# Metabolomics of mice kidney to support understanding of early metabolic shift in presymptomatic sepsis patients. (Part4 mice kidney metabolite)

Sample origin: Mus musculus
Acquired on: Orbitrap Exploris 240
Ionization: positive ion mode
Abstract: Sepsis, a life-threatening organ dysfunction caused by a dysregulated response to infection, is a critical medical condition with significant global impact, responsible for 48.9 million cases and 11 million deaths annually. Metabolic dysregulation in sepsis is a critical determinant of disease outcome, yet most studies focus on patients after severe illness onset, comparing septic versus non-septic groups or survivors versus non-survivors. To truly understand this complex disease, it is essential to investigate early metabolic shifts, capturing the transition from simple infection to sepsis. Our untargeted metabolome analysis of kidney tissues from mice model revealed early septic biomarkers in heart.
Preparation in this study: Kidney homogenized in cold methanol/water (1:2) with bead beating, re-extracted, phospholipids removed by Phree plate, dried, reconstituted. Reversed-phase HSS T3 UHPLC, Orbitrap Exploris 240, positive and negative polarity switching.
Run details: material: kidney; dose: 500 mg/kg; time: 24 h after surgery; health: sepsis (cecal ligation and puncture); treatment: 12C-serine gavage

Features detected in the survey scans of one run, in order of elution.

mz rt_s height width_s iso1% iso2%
709.035 557 7.9e5 10 - -
676.463 557 5.9e5 7 - -
788.371 557 5.9e5 11 - -
835.393 557 5.9e5 12 - -
711.683 557 5.0e5 8 109 -
203.086 557 4.7e5 12 - -
833.219 557 2.8e5 6 - -
788.813 557 2.7e5 7 - -
834.570 558 1.1e6 11 - -
268.227 558 1.1e6 4 - -
191.179 558 8.6e5 4 - -
749.612 558 7.3e5 7 - -
749.296 558 7.0e5 12 - -
749.349 558 7.0e5 10 - -
945.175 558 6.9e5 10 119 -
676.654 558 5.0e5 6 - -
791.371 558 3.8e5 7 75 -
233.190 558 3.6e5 3 - -
787.650 558 3.3e5 13 - -
745.825 558 3.1e5 15 - -
791.589 558 3.6e5 6 85 -
887.417 558 3.1e5 5 - -
785.537 558 2.9e5 5 - -
946.645 558 2.8e5 4 - -
373.306 559 6.8e5 3 - -
710.484 559 6.4e5 12 - -
789.426 559 5.6e5 5 - -
837.269 559 5.5e5 5 - -
887.729 559 4.2e5 4 - -
675.796 559 4.0e5 14 - -
792.199 559 3.3e5 3 - -
87.084 559 2.5e5 3 - -
747.562 560 4.7e5 3 - -
712.131 560 4.2e5 3 - -
835.335 560 3.4e5 15 - -
531.258 560 6.8e5 4 - -
429.319 560 6.5e5 4 - -
712.030 560 2.6e5 9 - -
790.757 561 2.6e5 6 - -
387.274 562 5.3e5 8 - -
542.325 563 4.8e5 4 - -
247.227 563 4.4e5 5 - -
791.034 564 3.4e5 4 - -
548.347 565 1.7e6 4 26 -
473.345 565 2.6e5 3 - -
422.311 566 1.7e6 5 24 -
405.285 566 7.6e5 5 21 -
271.190 566 4.7e5 3 - -
344.226 566 3.6e5 9 - -
719.446 566 2.7e5 7 66 -
293.173 566 2.5e5 5 - -
382.301 566 1.5e6 11 13 -
397.272 566 7.2e5 11 - -
371.327 568 2.0e6 4 22 -
341.305 568 1.0e6 11 - -
376.342 568 1.0e6 10 26 -
697.433 568 3.9e5 5 118 -
393.309 568 3.8e5 4 - -
592.373 568 1.6e6 4 29 -
653.406 568 8.4e5 5 73 -
675.419 568 7.2e5 6 64 -
631.393 570 1.0e6 7 74 -
609.380 571 1.3e6 7 86 -
615.456 571 2.6e5 20 71 -
587.367 572 1.7e6 8 74 -
556.442 572 1.6e6 5 31 -
636.399 572 1.3e6 4 35 -
258.243 572 9.7e5 6 18 -
660.489 572 2.6e5 4 - -
565.354 572 1.7e6 8 74 -
616.462 572 3.0e5 4 - -
107.070 573 1.1e6 5 - -
425.215 573 9.7e5 5 29 -
329.160 573 7.9e5 5 - -
528.411 573 3.2e5 4 - -
572.437 573 3.1e5 4 - -
269.209 573 3.0e5 5 - -
264.253 573 2.6e5 3 - -
280.225 574 3.0e5 6 - -
680.426 574 9.6e5 4 32 -
600.468 574 7.7e5 4 32 -
484.385 574 4.0e5 4 - -
409.329 574 2.8e5 16 - -
499.314 575 2.0e6 9 58 -
291.253 575 1.3e6 4 18 -
494.324 575 9.8e5 4 28 -
396.332 575 6.0e5 4 - -
440.358 575 5.3e5 4 27 -
335.279 575 5.3e5 4 - -
308.280 575 4.9e5 4 - -
352.306 575 4.5e5 4 - -
433.776 575 2.5e5 9 57 -
284.331 575 6.4e5 6 22 -
936.569 575 3.6e5 9 67 -
477.301 576 1.7e6 9 59 -
724.451 576 4.5e5 4 39 -
455.288 577 8.8e5 9 58 -
330.337 577 5.5e5 4 28 -
285.206 578 1.5e6 4 15 -
892.542 578 7.4e5 9 57 17
341.172 578 3.0e5 4 - -
848.516 578 1.1e6 9 48 18
433.275 579 4.2e5 9 - -
804.490 579 1.4e6 9 54 19
422.311 579 1.1e6 5 24 -
405.285 579 8.5e5 5 25 -
375.290 579 4.2e5 4 55 -
760.464 580 1.3e6 9 45 14
203.128 581 1.7e6 4 9 -
217.143 581 1.5e6 4 13 -
716.438 581 1.3e6 9 40 10
185.117 581 1.0e6 5 - -
231.159 581 8.0e5 5 - -
397.304 581 3.1e5 3 56 -
318.264 581 5.0e5 7 - -
325.178 581 2.7e5 6 - -
672.411 582 1.1e6 9 40 16
628.385 583 8.0e5 9 39 -
593.443 583 2.9e5 18 - -
584.359 584 6.0e5 9 37 -
540.332 584 3.5e5 10 39 -
444.362 585 5.9e5 4 30 -
372.347 585 3.7e5 4 - -
394.329 585 2.6e5 4 - -
406.121 589 2.7e5 4 - -
214.216 592 2.5e5 4 - -
343.332 595 7.3e5 4 20 -
227.201 595 2.8e5 7 - -
285.242 597 3.6e5 8 - -
412.379 597 2.6e5 5 - -
571.429 597 2.4e5 18 - -
463.131 599 1.6e6 3 40 25
371.101 599 4.7e5 4 28 -
297.083 599 4.0e5 3 - -
590.322 599 3.5e5 5 34 -
223.064 599 2.8e5 4 - -
480.157 600 4.9e5 3 40 -
445.120 600 3.8e5 3 - -
566.322 602 4.0e5 4 30 -
542.322 603 7.2e5 4 25 -
272.258 603 1.3e6 4 17 -
294.241 603 3.6e5 4 - -
353.230 604 3.5e5 9 - -
502.293 604 2.8e5 5 - -
228.232 610 9.5e5 4 15 -
313.274 611 4.3e5 12 - -
299.258 612 7.1e5 9 20 -
87.082 615 6.7e5 3 - -
261.242 616 5.3e5 4 - -
568.340 616 3.6e5 5 35 -
363.172 617 7.7e5 4 24 -
385.154 617 5.4e5 4 30 -
194.115 618 5.4e5 5 - -
283.263 619 3.5e5 198 24 -
325.235 619 2.5e5 5 - -
370.295 620 3.1e5 10 25 -
544.341 621 2.5e5 5 36 -
520.340 624 4.8e5 5 22 -
570.356 624 3.2e5 5 37 -
364.342 626 4.3e5 5 26 -
471.237 626 4.0e5 4 28 -
444.299 626 2.7e5 4 - -
371.101 628 7.3e5 4 27 -
228.232 631 4.4e5 6 - -
688.521 633 3.3e5 9 42 -
488.325 634 6.4e5 5 21 -
408.369 634 5.0e5 5 23 -
515.263 634 2.8e5 5 - -
379.238 636 4.2e5 5 38 -
250.086 636 2.9e5 5 - -
546.356 637 4.5e5 5 29 -
512.416 638 6.2e5 6 - -
172.133 639 8.5e5 6 - -
194.115 639 6.9e5 6 - -
155.107 639 4.6e5 9 - -
173.117 639 2.5e5 7 - -
303.253 639 1.4e6 5 17 -
285.242 639 1.2e6 5 18 -
341.209 639 4.0e5 5 - -
452.395 641 6.3e5 5 26 -
532.352 641 6.0e5 5 22 -
705.437 644 2.5e5 6 109 -
87.083 645 6.8e5 3 - -
644.495 645 4.6e5 5 32 -
683.424 645 4.0e5 6 72 -
600.468 647 5.7e5 6 35 -
661.411 647 4.9e5 5 83 -
368.425 647 3.5e5 61 - -
639.398 649 7.2e5 6 57 -
496.421 649 6.5e5 5 33 -
556.442 649 5.9e5 6 - -
576.378 649 2.7e5 5 33 -
617.385 651 7.7e5 6 73 -
468.390 652 5.2e5 6 - -
595.372 653 8.1e5 6 73 -
424.364 653 3.8e5 7 - -
336.326 654 3.3e5 12 - -
573.359 655 8.8e5 6 71 -
620.404 655 2.7e5 5 26 -
540.447 656 3.6e5 5 37 -
